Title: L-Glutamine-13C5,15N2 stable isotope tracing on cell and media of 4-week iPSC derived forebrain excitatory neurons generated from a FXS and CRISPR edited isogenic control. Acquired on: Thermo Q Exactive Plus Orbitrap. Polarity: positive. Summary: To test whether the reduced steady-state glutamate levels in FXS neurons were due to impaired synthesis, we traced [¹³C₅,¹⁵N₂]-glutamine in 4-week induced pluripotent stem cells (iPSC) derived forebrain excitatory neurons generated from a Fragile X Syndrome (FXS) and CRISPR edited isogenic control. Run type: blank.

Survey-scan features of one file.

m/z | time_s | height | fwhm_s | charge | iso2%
165.031 | 143 | 5.5e5 | 10 | - | -
417.154 | 143 | 4.4e5 | 9 | 1 | -
128.954 | 143 | 4.0e5 | 12 | - | -
434.181 | 143 | 3.6e5 | 7 | 1 | -
388.254 | 143 | 3.2e5 | 9 | - | -
193.144 | 143 | 3.0e5 | 13 | - | -
224.128 | 143 | 2.4e5 | 10 | - | -
439.136 | 143 | 1.9e5 | 7 | - | -
206.058 | 143 | 1.8e5 | 7 | - | -
251.139 | 143 | 1.6e5 | 10 | - | -
182.058 | 143 | 1.4e5 | 9 | - | -
374.220 | 143 | 1.4e5 | 7 | - | -
117.091 | 143 | 8.0e4 | 22 | - | -
344.228 | 144 | 4.7e5 | 7 | - | -
295.157 | 144 | 3.2e5 | 9 | - | -
408.160 | 144 | 2.5e5 | 9 | - | -
165.112 | 144 | 1.1e5 | 7 | - | -
455.110 | 144 | 9.3e4 | 6 | - | -
179.118 | 144 | 6.9e4 | 42 | - | -
396.158 | 146 | 4.9e5 | 9 | - | -
212.165 | 146 | 3.3e5 | 7 | - | -
200.128 | 146 | 2.2e5 | 16 | - | -
317.150 | 146 | 1.7e5 | 7 | - | -
230.175 | 146 | 1.7e5 | 13 | - | -
274.165 | 146 | 1.4e5 | 9 | - | -
187.144 | 146 | 1.4e5 | 25 | - | -
253.164 | 146 | 1.4e5 | 7 | - | -
327.201 | 146 | 1.2e5 | 6 | - | -
285.124 | 146 | 1.0e5 | 14 | - | -
75.056 | 146 | 8.7e4 | 77 | - | -
691.186 | 147 | 9.6e5 | 6 | 1 | -
300.202 | 147 | 6.0e5 | 7 | - | -
478.162 | 147 | 5.9e5 | 7 | - | -
184.060 | 147 | 5.3e5 | 7 | - | -
283.175 | 147 | 5.2e5 | 7 | - | -
251.131 | 147 | 4.6e5 | 7 | - | -
460.218 | 147 | 2.8e5 | 6 | - | -
297.102 | 147 | 2.3e5 | 7 | - | -
210.113 | 147 | 2.0e5 | 7 | - | -
225.999 | 147 | 1.9e5 | 6 | - | -
329.110 | 147 | 1.1e5 | 7 | - | -
218.139 | 147 | 9.6e4 | 13 | - | -
240.123 | 148 | 9.6e5 | 7 | - | -
261.069 | 148 | 8.9e5 | 7 | - | -
265.129 | 148 | 7.9e5 | 7 | 1 | -
283.165 | 148 | 7.3e5 | 9 | 1 | -
259.107 | 148 | 6.9e5 | 7 | - | -
500.185 | 148 | 6.7e5 | 6 | - | -
232.097 | 148 | 6.2e5 | 6 | - | -
550.162 | 148 | 5.9e5 | 7 | 1 | -
628.253 | 148 | 5.1e5 | 6 | - | -
208.046 | 148 | 4.4e5 | 6 | - | -
274.107 | 148 | 3.8e5 | 6 | - | -
281.149 | 148 | 3.6e5 | 7 | - | -
279.134 | 148 | 3.6e5 | 7 | - | -
256.175 | 148 | 3.6e5 | 4 | - | -
340.259 | 148 | 3.3e5 | 7 | - | -
174.149 | 148 | 3.1e5 | 10 | - | -
158.118 | 148 | 2.4e5 | 12 | - | -
490.125 | 148 | 2.4e5 | 6 | - | -
453.343 | 148 | 2.2e5 | 7 | - | -
614.238 | 148 | 2.2e5 | 6 | - | -
233.120 | 148 | 2.1e5 | 7 | - | -
204.123 | 148 | 2.1e5 | 9 | - | -
145.076 | 148 | 1.8e5 | 14 | - | -
201.160 | 148 | 1.6e5 | 12 | - | -
257.149 | 148 | 1.5e5 | 14 | - | -
118.032 | 148 | 1.5e5 | 7 | - | -
140.107 | 148 | 1.5e5 | 20 | - | -
228.123 | 148 | 1.5e5 | 25 | - | -
216.159 | 148 | 1.4e5 | 9 | - | -
238.107 | 148 | 1.4e5 | 10 | - | -
323.106 | 148 | 1.3e5 | 6 | - | -
130.065 | 148 | 1.3e5 | 10 | - | -
313.118 | 148 | 1.2e5 | 6 | - | -
211.108 | 148 | 1.2e5 | 12 | - | -
212.128 | 148 | 1.1e5 | 13 | - | -
230.139 | 148 | 9.2e4 | 20 | - | -
183.113 | 148 | 9.1e4 | 52 | - | -
176.092 | 148 | 9.1e4 | 19 | - | -
123.067 | 148 | 6.9e4 | 19 | - | -
137.082 | 148 | 6.3e4 | 14 | - | -
111.092 | 150 | 8.2e5 | 27 | - | -
360.134 | 150 | 5.7e5 | 7 | 1 | -
611.160 | 150 | 5.3e5 | 6 | - | -
158.060 | 150 | 4.2e5 | 23 | - | -
402.212 | 150 | 3.9e5 | 6 | - | -
227.175 | 150 | 3.4e5 | 23 | - | -
239.106 | 150 | 3.1e5 | 10 | - | -
563.221 | 150 | 2.6e5 | 10 | - | -
198.149 | 150 | 2.2e5 | 7 | - | -
189.094 | 150 | 2.2e5 | 9 | - | -
216.065 | 150 | 2.2e5 | 6 | - | -
283.112 | 150 | 1.9e5 | 6 | - | -
484.157 | 150 | 1.8e5 | 7 | - | -
906.258 | 150 | 1.7e5 | 82 | - | -
176.107 | 150 | 1.7e5 | 7 | - | -
265.112 | 150 | 1.6e5 | 23 | - | -
617.168 | 150 | 1.5e5 | 14 | - | -
144.081 | 150 | 1.5e5 | 13 | - | -
197.129 | 150 | 1.5e5 | 14 | - | -
133.086 | 150 | 1.4e5 | 19 | - | -
220.043 | 150 | 1.2e5 | 10 | - | -
207.105 | 150 | 1.0e5 | 9 | - | -
208.097 | 150 | 9.8e4 | 32 | - | -
217.064 | 150 | 9.5e4 | 12 | - | -
325.121 | 150 | 9.1e4 | 12 | - | -
173.071 | 150 | 8.7e4 | 28 | - | -
184.133 | 150 | 8.5e4 | 42 | - | -
225.123 | 150 | 8.4e4 | 12 | - | -
215.978 | 150 | 8.0e4 | 6 | - | -
185.128 | 150 | 7.8e4 | 99 | - | -
726.256 | 150 | 7.7e4 | 22 | - | -
497.159 | 151 | 5.7e5 | 20 | 1 | -
452.185 | 151 | 3.8e5 | 10 | - | -
306.124 | 151 | 2.9e5 | 14 | - | -
541.166 | 151 | 1.5e5 | 13 | - | -
128.791 | 151 | 1.5e5 | 19 | - | -
272.185 | 151 | 1.3e5 | 22 | - | -
479.148 | 151 | 1.1e5 | 14 | - | -
328.296 | 151 | 1.0e5 | 59 | - | -
168.102 | 151 | 8.9e4 | 59 | - | -
120.066 | 151 | 8.6e4 | 49 | - | -
140.038 | 151 | 8.1e4 | 38 | - | -
748.239 | 153 | 2.5e5 | 30 | 1 | -
146.154 | 153 | 1.2e5 | 13 | - | -
619.143 | 153 | 1.1e5 | 10 | - | -
736.277 | 153 | 9.7e4 | 12 | - | -
212.106 | 153 | 7.3e4 | 29 | - | -
133.105 | 153 | 6.2e4 | 42 | - | -
90.092 | 154 | 9.6e5 | 163 | - | -
444.136 | 154 | 2.1e5 | 19 | - | -
329.062 | 154 | 8.9e4 | 19 | - | -
212.149 | 154 | 8.5e4 | 12 | - | -
212.085 | 154 | 7.6e4 | 48 | - | -
170.129 | 154 | 4.3e4 | 13 | - | -
142.123 | 156 | 3.7e5 | 38 | - | -
144.048 | 156 | 1.5e5 | 16 | - | -
196.126 | 156 | 1.3e5 | 13 | - | -
281.107 | 156 | 1.2e5 | 16 | - | -
274.128 | 156 | 9.7e4 | 17 | - | -
187.108 | 156 | 9.0e4 | 52 | - | -
213.094 | 156 | 7.0e4 | 9 | - | -
554.175 | 156 | 6.1e4 | 9 | - | -
158.165 | 156 | 5.5e4 | 13 | - | -
186.222 | 156 | 5.4e4 | 7 | - | -
222.053 | 157 | 1.4e5 | 15 | - | -
268.177 | 157 | 6.6e4 | 46 | - | -
258.076 | 157 | 5.8e4 | 12 | - | -
163.112 | 157 | 4.7e4 | 16 | - | -
181.026 | 159 | 3.9e5 | 15 | - | -
160.076 | 159 | 1.7e5 | 16 | - | -
178.086 | 159 | 1.4e5 | 28 | - | -
210.076 | 159 | 1.3e5 | 22 | - | -
311.122 | 159 | 8.0e4 | 10 | - | -
72.045 | 159 | 7.9e4 | 36 | - | -
347.082 | 159 | 7.8e4 | 20 | - | -
132.081 | 159 | 6.0e4 | 32 | - | -
251.160 | 160 | 3.8e5 | 32 | - | -
255.145 | 160 | 2.8e5 | 17 | - | -
261.123 | 160 | 2.3e5 | 20 | - | -
560.137 | 160 | 8.4e4 | 32 | - | -
229.118 | 160 | 7.5e4 | 29 | - | -
127.039 | 160 | 6.1e4 | 9 | - | -
301.118 | 160 | 5.5e4 | 20 | - | -
161.092 | 160 | 4.6e4 | 9 | - | -
122.060 | 161 | 2.0e5 | 13 | - | -
758.258 | 161 | 1.9e5 | 30 | 1 | -
124.076 | 161 | 1.5e5 | 26 | - | -
198.053 | 161 | 1.4e5 | 15 | - | -
198.124 | 161 | 8.8e4 | 42 | - | -
89.108 | 161 | 8.0e4 | 30 | - | -
113.060 | 161 | 6.1e4 | 41 | - | -
208.170 | 161 | 5.0e4 | 10 | - | -
249.135 | 163 | 1.5e5 | 25 | - | -
214.099 | 163 | 8.1e4 | 32 | - | -
133.076 | 163 | 7.6e4 | 36 | - | -
231.149 | 163 | 7.0e4 | 33 | - | -
175.119 | 163 | 5.1e4 | 25 | - | -
190.050 | 164 | 3.0e5 | 32 | - | -
559.134 | 164 | 2.9e5 | 30 | - | -
138.066 | 164 | 1.8e5 | 26 | - | -
242.284 | 164 | 1.4e5 | 28 | - | -
908.257 | 164 | 1.3e5 | 72 | - | -
196.097 | 164 | 8.8e4 | 25 | - | -
215.139 | 164 | 7.6e4 | 113 | - | -
235.080 | 164 | 6.6e4 | 23 | - | -
162.058 | 164 | 6.5e4 | 17 | - | -
560.470 | 164 | 6.3e4 | 28 | - | -
259.190 | 164 | 5.8e4 | 26 | - | -
281.116 | 164 | 5.0e4 | 9 | - | -
194.081 | 166 | 4.9e5 | 32 | - | -
138.091 | 166 | 2.7e5 | 19 | - | -
283.122 | 166 | 2.5e5 | 32 | - | -
269.149 | 166 | 1.8e5 | 39 | - | -
321.087 | 166 | 1.0e5 | 20 | - | -
144.928 | 166 | 8.4e4 | 26 | - | -
122.097 | 166 | 6.8e4 | 33 | - | -
228.145 | 166 | 6.7e4 | 33 | - | -
134.118 | 166 | 6.4e4 | 35 | - | -
168.077 | 166 | 6.4e4 | 29 | - | -
339.264 | 166 | 5.6e4 | 19 | - | -
243.088 | 166 | 5.5e4 | 13 | - | -
136.112 | 166 | 4.5e4 | 22 | - | -
128.954 | 167 | 2.8e5 | 29 | - | -
168.123 | 167 | 9.7e4 | 19 | - | -
169.076 | 167 | 5.7e4 | 10 | - | -
151.096 | 169 | 5.7e5 | 20 | - | -
183.076 | 169 | 3.1e5 | 16 | - | -
182.081 | 169 | 1.7e5 | 17 | - | -
76.040 | 169 | 6.4e4 | 26 | - | -
265.155 | 169 | 5.6e4 | 15 | - | -
89.060 | 170 | 1.1e5 | 42 | - | -
209.103 | 170 | 8.5e4 | 19 | - | -
206.085 | 170 | 6.3e4 | 29 | - | -
112.040 | 170 | 5.6e4 | 9 | - | -
209.060 | 170 | 4.5e4 | 17 | - | -
150.055 | 172 | 6.0e5 | 16 | 1 | -
163.098 | 172 | 8.0e4 | 23 | - | -
137.065 | 172 | 5.8e4 | 29 | - | -
159.100 | 172 | 4.4e4 | 13 | - | -
148.087 | 172 | 4.2e4 | 16 | - | -
206.139 | 173 | 7.1e5 | 28 | 1 | -
147.055 | 173 | 2.3e5 | 19 | - | -
175.087 | 173 | 1.4e5 | 17 | - | -
708.511 | 173 | 8.5e4 | 35 | - | -
155.107 | 173 | 6.3e4 | 33 | - | -
269.099 | 173 | 6.0e4 | 17 | - | -
116.053 | 173 | 5.4e4 | 15 | - | -
76.076 | 175 | 7.5e4 | 39 | - | -
195.084 | 175 | 7.2e4 | 22 | - | -
162.112 | 175 | 5.7e4 | 17 | - | -
246.206 | 175 | 4.3e4 | 15 | - | -
226.107 | 176 | 1.9e5 | 42 | - | -
220.010 | 176 | 1.8e5 | 19 | - | -
247.137 | 176 | 6.0e4 | 26 | - | -
105.074 | 176 | 4.7e4 | 10 | - | -
154.134 | 176 | 4.5e4 | 12 | - | -
129.055 | 177 | 6.3e4 | 23 | - | -
296.043 | 177 | 6.0e4 | 10 | - | -
186.222 | 177 | 5.4e4 | 12 | - | -
221.017 | 177 | 5.1e4 | 12 | - | -
161.071 | 179 | 6.0e5 | 15 | - | -
268.104 | 179 | 6.1e4 | 36 | - | -
207.107 | 179 | 5.5e4 | 13 | - | -
429.279 | 179 | 4.9e4 | 29 | - | -
532.439 | 179 | 4.6e4 | 23 | - | -
181.108 | 180 | 8.3e5 | 19 | 1 | -
250.107 | 180 | 2.1e5 | 35 | - | -
118.069 | 180 | 1.1e5 | 13 | - | -
359.095 | 180 | 7.5e4 | 36 | - | -
218.081 | 180 | 7.3e4 | 26 | - | -
137.082 | 180 | 6.6e4 | 26 | - | -
619.142 | 180 | 5.6e4 | 13 | - | -
255.097 | 180 | 5.3e4 | 10 | - | -
174.055 | 182 | 7.2e5 | 26 | - | -
246.133 | 182 | 3.9e5 | 33 | - | -
156.150 | 182 | 4.2e4 | 9 | - | -
172.097 | 183 | 4.4e5 | 23 | - | -
297.138 | 183 | 1.1e5 | 25 | - | -
288.086 | 183 | 7.6e4 | 20 | - | -
913.186 | 183 | 6.4e4 | 14 | - | -
211.144 | 183 | 4.7e4 | 20 | - | -
245.149 | 183 | 4.6e4 | 17 | - | -
358.091 | 186 | 5.1e5 | 43 | - | -
190.107 | 186 | 5.0e5 | 26 | - | -
133.097 | 186 | 8.9e4 | 61 | - | -
178.035 | 186 | 4.9e4 | 7 | - | -
279.091 | 188 | 7.5e5 | 20 | 1 | -
218.175 | 188 | 2.1e5 | 17 | - | -
265.129 | 188 | 1.6e5 | 20 | - | -
316.115 | 188 | 1.2e5 | 25 | - | -
262.128 | 188 | 1.0e5 | 36 | - | -
175.058 | 188 | 1.0e5 | 19 | - | -
215.158 | 188 | 8.3e4 | 26 | - | -
176.118 | 188 | 7.9e4 | 20 | - | -
204.102 | 188 | 7.5e4 | 55 | - | -
753.083 | 188 | 5.7e4 | 9 | - | -
173.092 | 188 | 5.5e4 | 13 | - | -
115.123 | 189 | 6.0e5 | 48 | - | -
120.048 | 189 | 1.4e5 | 14 | - | -
189.066 | 189 | 9.7e4 | 22 | - | -
112.040 | 189 | 6.9e4 | 33 | - | -
157.170 | 190 | 6.3e5 | 27 | - | -
170.118 | 190 | 5.9e5 | 42 | 1 | -
123.046 | 190 | 5.0e5 | 6 | - | -
123.070 | 190 | 2.8e5 | 13 | - | -
105.045 | 190 | 1.8e5 | 164 | - | -
115.050 | 190 | 1.0e5 | 61 | - | -
103.131 | 190 | 8.0e4 | 49 | - | -
286.958 | 190 | 7.9e4 | 82 | - | -
128.144 | 190 | 7.6e4 | 97 | - | -
453.343 | 190 | 7.4e4 | 88 | - | -
275.160 | 190 | 7.1e4 | 17 | - | -
234.149 | 190 | 6.9e4 | 22 | - | -
133.079 | 190 | 6.9e4 | 38 | - | -
163.112 | 190 | 6.7e4 | 26 | - | -
438.378 | 190 | 6.3e4 | 14 | - | -
171.109 | 190 | 6.3e4 | 16 | - | -
436.342 | 190 | 5.5e4 | 38 | - | -
119.090 | 190 | 5.4e4 | 9 | - | -
191.179 | 192 | 7.8e4 | 98 | - | -
215.103 | 192 | 7.8e4 | 32 | - | -
597.183 | 192 | 7.8e4 | 26 | - | -
453.188 | 192 | 7.4e4 | 14 | - | -
119.061 | 193 | 6.6e5 | 14 | - | -
96.045 | 193 | 4.3e5 | 19 | - | -
284.197 | 193 | 3.4e5 | 36 | - | -
138.055 | 193 | 2.2e5 | 19 | - | -
131.061 | 193 | 1.5e5 | 13 | - | -
153.102 | 193 | 1.4e5 | 64 | - | -
550.628 | 193 | 1.1e5 | 19 | - | -
909.256 | 193 | 7.9e4 | 64 | - | -
175.116 | 193 | 7.9e4 | 10 | - | -
188.071 | 193 | 7.5e4 | 26 | - | -
211.108 | 193 | 7.5e4 | 54 | - | -
200.237 | 193 | 6.9e4 | 117 | - | -
145.076 | 193 | 6.8e4 | 12 | - | -
179.118 | 193 | 6.7e4 | 71 | - | -
237.135 | 195 | 3.3e5 | 17 | - | -
167.085 | 195 | 2.0e5 | 10 | - | -
576.204 | 195 | 1.6e5 | 22 | - | -
140.071 | 195 | 1.6e5 | 17 | - | -
399.027 | 195 | 1.4e5 | 26 | - | -
585.259 | 195 | 1.0e5 | 49 | - | -
981.277 | 195 | 8.6e4 | 59 | - | -
158.173 | 195 | 7.8e4 | 25 | - | -
371.101 | 195 | 7.6e4 | 20 | - | -
186.076 | 195 | 7.2e4 | 17 | - | -
560.470 | 195 | 6.1e4 | 7 | - | -
315.112 | 196 | 5.8e5 | 29 | - | -
438.205 | 196 | 3.6e5 | 25 | 1 | -
123.063 | 196 | 2.6e5 | 13 | - | -
123.012 | 196 | 2.0e5 | 9 | - | -
227.103 | 196 | 9.6e4 | 17 | - | -
228.145 | 196 | 8.9e4 | 28 | - | -
309.227 | 196 | 6.8e4 | 36 | - | -
225.123 | 196 | 5.8e4 | 26 | - | -
205.064 | 198 | 3.7e5 | 20 | - | -
611.160 | 198 | 2.1e5 | 12 | - | -
235.119 | 198 | 1.4e5 | 16 | - | -
617.168 | 198 | 1.3e5 | 16 | - | -
236.129 | 198 | 9.3e4 | 23 | - | -
150.091 | 198 | 7.1e4 | 71 | - | -
202.144 | 198 | 6.3e4 | 10 | - | -
263.121 | 198 | 6.2e4 | 12 | - | -
265.118 | 198 | 5.9e4 | 14 | - | -
272.294 | 198 | 5.8e4 | 13 | - | -
166.123 | 198 | 4.6e4 | 13 | - | -
174.112 | 199 | 5.8e5 | 30 | - | -
168.090 | 199 | 5.0e5 | 16 | - | -
128.107 | 199 | 3.5e5 | 27 | - | -
402.212 | 199 | 1.2e5 | 22 | - | -
220.108 | 199 | 1.2e5 | 26 | - | -
217.010 | 199 | 1.0e5 | 16 | - | -
708.510 | 199 | 9.1e4 | 68 | - | -
200.128 | 199 | 7.8e4 | 25 | - | -
316.175 | 199 | 7.0e4 | 32 | - | -
126.103 | 199 | 6.0e4 | 13 | - | -
189.123 | 199 | 5.9e4 | 59 | - | -
110.097 | 199 | 5.8e4 | 59 | - | -
159.157 | 199 | 5.2e4 | 14 | - | -
370.139 | 201 | 8.7e5 | 32 | 1 | -
277.118 | 201 | 6.7e5 | 23 | 1 | -
278.102 | 201 | 6.4e5 | 17 | 1 | -
144.066 | 201 | 6.4e5 | 25 | 1 | -
139.098 | 201 | 3.6e5 | 19 | - | -
265.092 | 201 | 2.8e5 | 19 | - | -
122.072 | 201 | 2.1e5 | 45 | - | -
152.107 | 201 | 8.9e4 | 80 | - | -
980.276 | 201 | 8.4e4 | 78 | - | -
319.074 | 201 | 7.5e4 | 25 | - | -
639.150 | 201 | 7.5e4 | 14 | - | -
214.144 | 201 | 7.1e4 | 65 | - | -
130.065 | 201 | 6.6e4 | 13 | - | -
331.108 | 201 | 6.1e4 | 22 | - | -
429.278 | 201 | 5.4e4 | 23 | - | -
166.050 | 202 | 3.4e5 | 16 | - | -
290.102 | 202 | 1.4e5 | 29 | - | -
183.113 | 202 | 9.4e4 | 12 | - | -
259.190 | 202 | 7.6e4 | 16 | - | -
269.211 | 202 | 5.0e4 | 15 | - | -
83.050 | 202 | 4.0e4 | 13 | - | -
259.108 | 203 | 2.1e5 | 23 | - | -
260.072 | 203 | 1.9e5 | 68 | - | -
148.043 | 203 | 1.9e5 | 19 | - | -
116.107 | 203 | 1.7e5 | 139 | - | -
70.049 | 203 | 9.2e4 | 10 | - | -
82.066 | 203 | 8.9e4 | 26 | - | -
208.133 | 203 | 8.0e4 | 57 | - | -
206.067 | 203 | 6.5e4 | 68 | - | -
216.069 | 203 | 6.2e4 | 20 | - | -
129.055 | 203 | 5.5e4 | 16 | - | -
835.237 | 203 | 5.0e4 | 13 | - | -
126.066 | 205 | 9.4e5 | 14 | 1 | -
148.097 | 205 | 4.5e5 | 23 | - | -
250.051 | 205 | 4.4e5 | 65 | - | -
165.114 | 205 | 3.5e5 | 17 | - | -
159.092 | 205 | 2.1e5 | 20 | - | -
154.086 | 205 | 1.7e5 | 30 | - | -
